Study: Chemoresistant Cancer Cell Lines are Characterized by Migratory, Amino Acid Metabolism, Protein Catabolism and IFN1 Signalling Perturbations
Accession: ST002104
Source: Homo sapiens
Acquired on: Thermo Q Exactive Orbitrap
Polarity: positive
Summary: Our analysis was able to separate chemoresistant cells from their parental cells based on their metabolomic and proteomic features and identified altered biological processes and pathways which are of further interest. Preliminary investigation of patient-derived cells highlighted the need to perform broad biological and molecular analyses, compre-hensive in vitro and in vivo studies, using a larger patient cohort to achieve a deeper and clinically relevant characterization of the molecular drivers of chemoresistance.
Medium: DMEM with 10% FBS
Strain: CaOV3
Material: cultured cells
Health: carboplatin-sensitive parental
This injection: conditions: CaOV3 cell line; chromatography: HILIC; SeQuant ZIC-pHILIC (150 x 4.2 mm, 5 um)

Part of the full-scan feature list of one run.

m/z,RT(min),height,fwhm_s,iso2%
841.7818,16.51,1.1e6,11,-
606.7539,16.53,1.3e6,18,-
444.7967,16.53,1.2e6,19,-
362.8123,16.53,1.1e6,35,-
422.8142,16.54,1.7e6,27,-
260.8577,16.56,2.9e6,34,-
250.8077,16.56,1.9e6,44,-
296.0976,16.56,1.9e6,12,-
522.7713,16.57,1.9e6,40,-
334.0536,16.57,1.8e6,14,-
298.8135,16.59,5.4e6,38,-
360.8140,16.59,3.2e6,35,-
320.2181,16.60,2.2e6,33,-
300.8114,16.60,1.7e6,26,-
354.7798,16.60,1.4e6,34,-
460.7706,16.62,2.2e6,44,-
398.7694,16.62,1.1e6,34,-
218.8665,16.63,1.5e6,29,-
918.1258,16.65,1.4e6,9,-
304.8630,16.66,1.4e6,11,-
194.9668,16.66,1.1e6,10,-
250.8945,16.66,9.8e5,10,-
210.9408,16.68,5.2e6,11,-
346.0471,16.68,1.3e6,100,-
232.9227,16.68,1.2e6,10,-
348.8525,16.68,1.1e6,10,-
622.7268,16.69,2.3e6,44,-
248.8965,16.71,3.3e6,13,-
642.9742,16.74,2.6e6,15,-
291.1304,16.74,1.2e6,11,-
605.0189,16.75,3.7e6,15,-
584.0893,16.75,3.5e6,15,-
411.1890,16.77,2.0e6,97,-
680.9293,16.77,1.5e6,13,-
841.9506,16.77,1.4e6,5,-
624.7255,16.77,1.1e6,45,-
845.1144,16.77,1.0e6,10,-
918.4898,16.79,1.0e6,15,-
822.6384,16.79,9.9e5,44,-
359.2374,16.80,6.6e6,59,-
921.5765,16.80,1.0e6,9,-
921.9437,16.82,1.5e6,10,-
660.6830,16.83,1.4e6,35,-
265.1314,16.85,4.4e6,82,-
845.0291,16.85,1.2e6,21,-
844.9443,16.86,1.4e6,12,-
168.9226,16.86,1.4e6,50,-
177.8789,16.88,1.6e6,64,-
394.1931,16.88,1.0e6,10,-
218.1248,16.88,9.7e5,12,-
347.1217,16.89,5.0e6,14,13
578.6994,16.91,1.4e6,37,-
918.3052,16.91,1.2e6,11,-
96.9280,16.92,6.8e6,43,-
347.1800,16.92,3.6e6,15,-
375.1278,16.92,3.1e6,15,-
738.7391,16.92,1.9e6,19,-
441.1457,16.92,1.9e6,15,-
363.1683,16.92,1.8e6,15,-
776.6130,16.92,1.8e6,37,-
385.0781,16.92,1.7e6,15,-
217.1295,16.92,1.5e6,15,-
640.6993,16.94,4.6e6,40,-
291.1552,16.94,2.9e6,13,-
293.1820,16.94,2.6e6,15,-
719.7631,16.94,1.7e6,24,-
918.5842,16.94,1.2e6,10,-
508.0039,16.94,1.1e6,60,-
722.6825,16.94,1.0e6,37,-
295.1500,16.95,4.0e6,18,-
173.1399,16.95,1.2e6,15,-
337.2269,16.95,1.1e6,15,-
278.8297,16.97,4.2e6,52,-
540.7438,16.97,3.2e6,40,-
414.7433,16.97,3.2e6,42,-
261.0310,16.97,2.7e6,13,-
841.7008,16.97,1.7e6,11,-
298.9863,16.97,1.5e6,12,-
642.6984,16.97,1.4e6,31,-
738.6562,16.98,3.9e6,36,-
676.6560,16.98,3.7e6,34,-
440.7867,16.98,3.7e6,45,-
740.6554,16.98,2.7e6,40,-
176.8692,16.98,1.6e6,32,-
337.2386,16.98,1.5e6,6,-
337.0938,16.98,1.5e6,9,-
878.5659,16.98,1.4e6,24,-
223.0749,17.00,5.8e6,13,-
234.8401,17.00,3.1e6,48,-
180.8716,17.00,2.1e6,62,-
416.7421,17.00,1.4e6,45,-
757.7185,17.00,1.3e6,19,-
938.5693,17.00,1.2e6,34,-
336.9450,17.00,1.2e6,15,-
739.2422,17.00,1.1e6,24,-
845.1950,17.00,1.0e6,5,-
918.2176,17.00,9.3e5,8,-
514.6996,17.01,1.1e6,28,-
316.7855,17.03,4.6e6,52,-
838.6128,17.03,2.8e6,36,-
